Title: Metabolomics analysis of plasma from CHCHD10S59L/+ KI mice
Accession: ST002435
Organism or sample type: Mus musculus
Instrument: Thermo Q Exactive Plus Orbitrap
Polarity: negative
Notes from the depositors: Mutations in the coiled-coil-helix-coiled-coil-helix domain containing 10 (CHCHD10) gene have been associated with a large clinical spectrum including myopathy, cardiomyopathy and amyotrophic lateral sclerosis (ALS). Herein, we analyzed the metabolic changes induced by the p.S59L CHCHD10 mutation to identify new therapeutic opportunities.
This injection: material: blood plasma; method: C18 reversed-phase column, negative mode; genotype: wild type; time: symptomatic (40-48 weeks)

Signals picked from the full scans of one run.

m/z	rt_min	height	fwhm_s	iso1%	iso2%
59.012	1.25	4.5e5	13	-	-
59.011	1.25	4.2e5	12	-	-
661.097	1.25	4.5e5	2	-	-
188.949	1.25	4.4e5	3	-	-
290.945	1.26	3.8e5	5	-	-
586.183	1.28	6.1e5	2	-	-
101.023	1.28	4.5e5	4	-	-
285.074	1.29	7.5e5	8	-	-
300.006	1.29	7.4e5	2	-	-
259.058	1.29	4.6e5	6	-	-
179.055	1.29	3.1e5	2	-	-
460.070	1.29	2.9e5	1	-	-
642.093	1.30	2.5e5	2	-	-
579.084	1.32	4.1e5	9	-	-
632.092	1.32	4.1e5	9	-	-
104.927	1.32	7.4e5	9	-	-
740.216	1.32	3.5e5	2	-	-
167.020	1.33	6.3e5	4	-	-
145.097	1.33	3.3e5	4	-	-
607.133	1.33	2.6e5	6	-	-
87.031	1.33	3.3e5	3	-	-
627.092	1.34	8.3e5	9	-	-
459.113	1.34	8.0e5	4	-	-
203.067	1.34	3.9e5	4	-	-
412.965	1.34	2.1e5	1	-	-
132.899	1.35	3.5e5	5	-	-
291.475	1.35	3.2e5	3	-	-
174.040	1.35	7.4e5	6	-	-
646.090	1.35	5.7e5	14	-	-
135.894	1.35	5.7e5	3	-	-
132.029	1.35	4.8e5	2	-	-
219.014	1.35	3.4e5	5	-	-
78.971	1.35	2.6e5	16	-	-
88.039	1.37	7.1e5	2	-	-
341.002	1.37	2.8e5	7	-	-
72.992	1.37	3.1e5	5	-	-
113.925	1.38	6.1e5	6	-	-
233.030	1.38	2.8e5	5	-	-
662.100	1.38	3.2e5	2	-	-
415.964	1.38	3.0e5	5	-	-
412.965	1.38	1.9e5	3	-	-
67.274	1.38	1.7e5	7	-	-
635.094	1.39	3.8e5	10	-	-
247.057	1.39	2.9e5	3	-	-
273.066	1.39	2.4e5	2	-	-
145.923	1.40	2.0e5	2	-	-
483.111	1.40	4.9e5	5	-	-
351.998	1.41	7.5e5	38	-	-
58.004	1.41	1.9e5	2	-	-
58.302	1.41	2.7e5	6	-	-
622.133	1.41	2.2e5	6	-	-
290.956	1.42	5.9e5	5	-	-
85.028	1.42	5.5e5	2	-	-
740.346	1.42	2.1e5	3	-	-
685.003	1.42	2.0e5	7	-	-
659.073	1.42	1.9e5	5	-	-
154.998	1.43	2.3e5	4	-	-
85.028	1.43	4.0e5	3	-	-
628.094	1.43	3.0e5	4	-	-
351.057	1.44	3.6e5	3	-	-
191.089	1.44	3.0e5	3	-	-
406.993	1.44	2.5e5	6	-	-
227.983	1.44	2.2e5	3	-	-
117.924	1.44	1.3e5	2	-	-
662.100	1.44	3.2e5	7	-	-
219.014	1.44	1.8e5	5	-	-
187.097	1.44	1.6e5	5	-	-
103.039	1.45	2.4e5	5	-	-
623.131	1.45	1.3e5	2	-	-
345.964	1.45	4.8e5	5	-	-
391.057	1.45	3.1e5	5	-	-
691.060	1.45	2.3e5	3	-	-
344.165	1.45	1.8e5	5	-	-
447.960	1.46	7.6e5	4	25	-
649.085	1.46	6.7e5	9	21	-
190.951	1.46	1.5e5	4	-	-
558.005	1.46	1.4e5	2	-	-
373.009	1.46	4.5e5	14	-	-
687.003	1.46	3.9e5	7	-	-
505.093	1.46	3.8e5	5	-	-
714.010	1.46	2.2e5	13	-	-
185.954	1.46	1.5e5	4	-	-
697.001	1.46	1.5e5	5	-	-
249.507	1.46	1.4e5	4	-	-
343.827	1.46	1.4e5	6	-	-
118.932	1.46	1.8e5	12	-	-
90.026	1.47	4.5e5	18	-	-
478.017	1.47	2.0e5	6	-	-
88.039	1.47	1.9e5	2	-	-
444.923	1.47	1.3e5	7	-	-
307.079	1.48	1.3e5	2	-	-
117.918	1.48	4.3e5	9	-	-
350.997	1.48	1.7e5	4	-	-
659.102	1.48	1.5e5	4	-	-
68.994	1.49	6.6e5	11	-	-
289.938	1.49	4.5e5	5	-	-
131.034	1.49	3.1e5	8	-	-
393.013	1.49	2.7e5	4	-	-
145.036	1.49	1.9e5	2	-	-
411.033	1.49	1.8e5	12	-	-
100.925	1.49	1.7e5	3	-	-
225.061	1.49	1.3e5	8	-	-
329.040	1.50	7.1e5	11	-	-
648.088	1.50	4.0e5	8	-	-
247.057	1.50	2.4e5	19	-	-
650.089	1.50	2.1e5	3	-	-
348.999	1.50	6.6e5	14	16	-
231.062	1.50	3.7e5	8	-	-
157.900	1.50	2.2e5	8	-	-
137.891	1.50	1.5e5	5	-	-
117.924	1.50	1.2e5	8	-	-
688.007	1.50	1.8e5	4	-	-
271.004	1.50	1.3e5	6	-	-
333.004	1.51	2.5e5	14	-	-
216.070	1.51	3.6e5	18	-	-
698.000	1.52	5.9e5	6	-	-
135.894	1.52	4.8e5	7	-	-
100.932	1.52	2.0e5	2	-	-
305.099	1.52	1.8e5	9	-	-
358.994	1.52	1.6e5	3	-	-
353.899	1.52	1.4e5	5	-	-
273.966	1.52	1.4e5	3	-	-
458.110	1.52	3.5e5	4	-	-
699.998	1.52	3.2e5	6	53	78
279.909	1.52	1.3e5	5	-	-
273.990	1.52	1.2e5	7	-	-
175.072	1.53	5.3e5	29	-	-
116.034	1.53	3.6e5	9	-	-
145.923	1.53	2.2e5	13	-	-
78.958	1.54	3.0e5	41	-	-
173.056	1.54	2.1e5	18	-	-
587.083	1.54	1.6e5	5	-	-
291.214	1.54	1.4e5	6	-	-
374.979	1.54	1.3e5	5	-	-
167.020	1.54	1.2e5	5	-	-
329.031	1.54	3.1e5	11	-	-
699.003	1.54	2.0e5	8	-	-
231.015	1.54	1.8e5	6	-	-
193.839	1.54	1.6e5	6	-	-
497.920	1.54	1.4e5	4	-	-
344.164	1.54	1.2e5	6	-	-
411.983	1.55	2.2e5	16	-	-
331.046	1.55	2.1e5	31	-	-
99.924	1.55	8.0e5	1	-	-
630.993	1.55	2.7e5	13	-	-
441.963	1.55	1.8e5	14	-	-
310.097	1.55	1.7e5	3	-	-
200.949	1.55	1.3e5	7	-	-
443.921	1.55	5.9e5	15	-	-
118.926	1.55	4.7e5	8	-	-
234.081	1.55	4.5e5	16	-	-
216.853	1.55	2.6e5	8	-	-
111.019	1.55	2.5e5	11	-	-
130.086	1.56	2.7e5	2	-	-
230.050	1.56	1.5e5	7	-	-
97.958	1.57	1.6e5	5	-	-
546.012	1.57	1.5e5	2	-	-
145.013	1.58	8.3e5	9	8	-
101.023	1.58	6.1e5	15	-	-
118.926	1.58	4.9e5	6	-	-
113.023	1.58	2.7e5	42	-	-
244.940	1.58	2.3e5	5	-	-
358.011	1.58	1.6e5	11	-	-
265.944	1.58	1.5e5	6	-	-
133.050	1.58	1.4e5	5	-	-
351.016	1.58	2.3e5	17	-	-
288.121	1.58	1.9e5	4	-	-
374.121	1.58	1.6e5	5	-	-
157.061	1.59	4.0e5	21	-	-
283.995	1.59	2.4e5	29	-	-
348.007	1.59	1.8e5	6	-	-
491.926	1.59	1.4e5	9	-	-
199.072	1.59	1.7e5	5	-	-
172.829	1.60	8.4e5	8	-	-
115.003	1.60	7.3e5	4	-	-
71.012	1.60	2.7e5	7	-	-
328.972	1.60	1.8e5	3	-	-
371.012	1.60	1.5e5	5	-	-
352.014	1.60	2.0e5	17	-	-
460.923	1.60	8.6e5	23	20	-
354.013	1.60	2.8e5	16	-	-
169.061	1.60	1.7e5	5	-	-
177.040	1.60	1.4e5	9	-	-
171.077	1.60	1.3e5	14	-	-
458.928	1.60	1.3e5	11	-	-
114.933	1.61	7.9e5	26	-	-
174.828	1.61	3.9e5	8	-	-
97.958	1.61	1.7e5	1	-	-
371.001	1.61	5.7e5	28	17	-
255.060	1.61	2.1e5	13	-	-
228.960	1.61	1.3e5	5	-	-
159.893	1.63	1.7e5	238	-	-
130.050	1.63	1.6e5	4	-	-
244.963	1.63	1.5e5	5	-	-
196.028	1.63	1.3e5	8	-	-
288.877	1.63	6.8e5	6	7	88
250.952	1.63	2.7e5	3	-	-
220.003	1.63	2.2e5	13	-	-
292.872	1.63	2.0e5	6	-	-
164.002	1.63	1.2e5	7	-	-
118.021	1.64	1.8e5	1	-	-
118.932	1.64	1.4e5	1	-	-
246.935	1.64	1.2e5	2	-	-
196.022	1.64	1.5e5	5	-	-
130.086	1.65	5.3e5	3	-	-
323.029	1.65	4.0e5	8	-	-
272.958	1.65	3.3e5	5	-	-
331.072	1.65	4.3e5	4	-	-
356.007	1.65	3.5e5	18	-	-
331.996	1.65	3.2e5	35	-	-
286.993	1.65	2.6e5	30	-	-
381.006	1.65	2.4e5	21	17	-
358.047	1.65	1.6e5	3	-	-
155.865	1.65	1.2e5	9	-	-
275.010	1.66	3.5e5	5	-	-
216.944	1.66	5.4e5	4	-	-
217.046	1.66	2.1e5	14	-	-
73.028	1.67	6.1e5	4	-	-
261.942	1.67	4.9e5	4	-	-
233.947	1.67	3.0e5	10	-	-
99.007	1.67	2.8e5	6	-	-
243.882	1.67	1.9e5	4	-	-
267.899	1.67	1.5e5	4	-	-
321.016	1.67	1.5e5	3	-	-
277.861	1.67	3.2e5	5	-	-
118.926	1.68	4.6e5	4	-	-
279.858	1.68	2.8e5	5	-	-
326.972	1.68	2.4e5	5	-	-
321.967	1.68	1.7e5	13	-	-
118.932	1.68	1.4e5	5	-	-
251.913	1.68	1.3e5	5	-	-
210.019	1.69	2.0e5	7	-	-
256.106	1.69	2.2e5	4	-	-
160.061	1.69	1.6e5	5	-	-
279.768	1.69	1.3e5	21	-	-
371.012	1.70	1.4e5	3	-	-
185.056	1.70	6.4e5	7	8	-
153.868	1.70	1.8e5	16	-	-
119.034	1.71	4.4e5	56	-	-
554.124	1.71	1.7e5	5	30	-
201.802	1.72	1.7e5	21	-	-
175.024	1.73	1.3e5	6	-	-
118.932	1.73	1.3e5	3	-	-
390.988	1.73	1.2e5	20	-	-
439.928	1.73	1.2e5	13	-	-
162.838	1.74	1.9e5	14	-	-
118.926	1.75	4.0e5	2	-	-
125.872	1.75	1.2e5	12	-	-
235.072	1.75	2.4e5	3	14	-
178.017	1.77	5.1e5	7	-	-
295.005	1.77	1.3e5	31	-	-
188.056	1.78	2.9e5	5	-	-
162.893	1.78	2.3e5	260	-	-
163.941	1.78	2.3e5	23	-	-
160.892	1.78	1.8e5	198	-	-
99.925	1.79	6.0e5	3	-	-
143.034	1.79	2.8e5	8	-	-
90.932	1.79	2.2e5	172	-	-
96.949	1.79	1.4e5	2	-	-
163.846	1.79	1.3e5	13	-	-
356.112	1.80	5.5e5	4	-	-
118.926	1.81	4.0e5	1	-	-
156.894	1.81	1.6e5	248	-	-
261.851	1.81	3.7e5	41	-	-
290.089	1.81	3.6e5	8	-	-
352.854	1.81	4.9e5	305	-	-
217.865	1.81	1.8e5	12	-	-
257.819	1.82	4.7e5	76	-	-
118.926	1.83	4.3e5	4	-	-
160.841	1.83	1.9e5	18	-	-
241.892	1.83	1.6e5	14	-	-
362.051	1.83	6.1e5	7	-	-
215.886	1.84	1.4e5	14	-	-
161.849	1.84	1.3e5	13	-	-
99.925	1.85	5.7e5	5	-	-
215.868	1.85	2.5e5	13	-	-
209.834	1.85	2.0e5	13	-	-
159.859	1.85	1.9e5	13	-	-
342.120	1.85	1.5e5	6	-	-
114.933	1.85	7.7e5	6	-	-
90.026	1.85	2.6e5	78	-	-
147.029	1.85	2.0e5	7	-	-
289.068	1.86	2.9e5	4	-	-
279.039	1.86	1.7e5	4	-	-
236.930	1.86	1.7e5	17	-	-
141.066	1.88	1.8e5	6	-	-
118.926	1.90	3.9e5	1	-	-
68.994	1.90	7.2e5	31	-	-
61.987	1.90	3.2e5	35	-	-
118.932	1.90	1.4e5	2	-	-
224.023	1.90	5.9e5	7	-	-
87.007	1.90	5.0e5	30	-	-
118.926	1.91	3.7e5	2	-	-
426.023	1.91	1.4e5	32	-	-
99.925	1.92	5.5e5	2	-	-
231.899	1.92	1.7e5	5	-	-
237.934	1.92	4.7e5	5	-	-
222.989	1.92	2.1e5	4	-	-
124.006	1.92	2.1e5	10	-	-
239.931	1.92	2.0e5	4	-	-
364.890	1.92	1.9e5	4	-	-
245.983	1.92	1.4e5	4	-	-
297.945	1.92	1.2e5	3	-	-
546.960	1.92	1.2e5	4	-	-
171.027	1.93	3.4e5	4	-	-
245.967	1.93	1.8e5	4	-	-
273.888	1.93	1.5e5	4	-	-
259.999	1.93	5.4e5	3	10	-
59.012	1.93	2.2e5	4	-	-
202.965	1.93	2.2e5	4	-	-
185.962	1.93	1.4e5	5	-	-
99.925	1.94	5.4e5	3	-	-
232.998	1.94	2.8e5	4	-	-
118.932	1.95	1.3e5	9	-	-
96.934	1.95	1.3e5	5	-	-
236.930	1.97	1.4e5	6	-	-
98.963	1.98	4.6e5	2	-	-
79.956	1.98	1.2e5	3	-	-
99.925	1.99	5.8e5	6	-	-
383.957	1.99	2.5e5	52	-	-
96.984	2.00	1.4e5	5	-	-
664.058	2.02	3.1e5	5	35	13
231.015	2.03	1.7e5	9	-	-
709.114	2.04	6.3e5	5	25	-
633.128	2.04	1.4e5	5	-	-
613.142	2.05	3.9e5	5	24	-
79.956	2.05	1.2e5	4	-	-
130.050	2.06	3.3e5	5	-	-
253.919	2.06	3.0e5	4	-	-
73.028	2.06	3.2e5	4	-	-
229.902	2.06	1.8e5	4	-	-
227.905	2.07	2.6e5	4	-	-
194.927	2.07	1.6e5	13	-	-
96.934	2.07	1.5e5	5	-	-
432.968	2.07	1.3e5	40	-	-
96.949	2.09	5.0e5	2	-	-
302.052	2.09	2.3e5	5	-	-
236.930	2.09	1.7e5	42	-	-
418.030	2.10	1.8e5	5	-	-
320.063	2.10	7.2e5	5	-	-
96.984	2.11	1.7e5	3	-	-
414.097	2.11	1.4e5	3	-	-
61.987	2.12	2.7e5	11	-	-
96.985	2.13	1.6e5	3	-	-
114.933	2.14	5.9e5	10	-	-
99.924	2.14	5.3e5	2	-	-
164.947	2.14	2.8e5	14	-	-
117.918	2.14	1.4e5	104	-	-
267.808	2.14	1.3e5	43	-	-
99.925	2.15	5.3e5	13	-	-
303.084	2.15	2.0e5	5	20	-
118.932	2.15	1.3e5	7	-	-
96.934	2.16	1.8e5	4	-	-
287.053	2.16	1.5e5	14	-	-
219.077	2.17	1.8e5	4	22	-
347.040	2.18	5.7e5	8	12	-
118.926	2.18	3.5e5	4	-	-
96.933	2.18	1.7e5	2	-	-
61.987	2.20	2.8e5	3	-	-
215.887	2.20	1.3e5	7	-	-
79.956	2.20	1.7e5	6	-	-
154.895	2.21	1.4e5	46	-	-
662.103	2.23	2.2e5	5	-	-
96.985	2.25	1.6e5	1	-	-
171.077	2.25	1.5e5	5	-	-
113.988	2.26	1.6e5	13	-	-
237.888	2.26	2.3e5	45	-	-
358.811	2.26	3.2e5	53	-	-
96.949	2.26	3.1e5	2	-	-
169.882	2.26	2.1e5	49	-	-
114.933	2.27	5.7e5	10	-	-
96.933	2.27	1.6e5	5	-	-
183.876	2.31	3.7e5	53	-	-
96.984	2.31	1.9e5	6	-	-
104.042	2.31	1.3e5	7	-	-
61.987	2.32	3.1e5	13	-	-
118.926	2.32	3.1e5	4	-	-
253.919	2.32	2.1e5	6	-	-
79.956	2.33	1.5e5	4	-	-
250.847	2.33	1.2e5	19	-	-
247.963	2.34	1.4e5	6	-	-
97.958	2.35	6.6e5	50	-	-
98.963	2.35	7.1e5	47	-	-
196.885	2.35	4.8e5	48	-	-
79.956	2.35	1.6e5	2	-	-
278.880	2.35	1.6e5	28	-	-
96.985	2.36	1.5e5	2	-	-
216.909	2.38	2.7e5	41	-	-
96.934	2.38	1.9e5	5	-	-
118.926	2.38	3.7e5	16	-	-
198.885	2.38	1.7e5	51	-	-
79.956	2.39	1.4e5	2	-	-
291.866	2.39	2.7e5	52	-	-
243.878	2.39	1.9e5	44	-	-
315.827	2.39	1.3e5	32	-	-
202.035	2.39	1.5e5	8	-	-
247.839	2.40	8.3e5	36	-	-
259.817	2.40	2.0e5	68	-	-
96.933	2.40	1.8e5	1	-	-
99.924	2.40	4.9e5	3	-	-
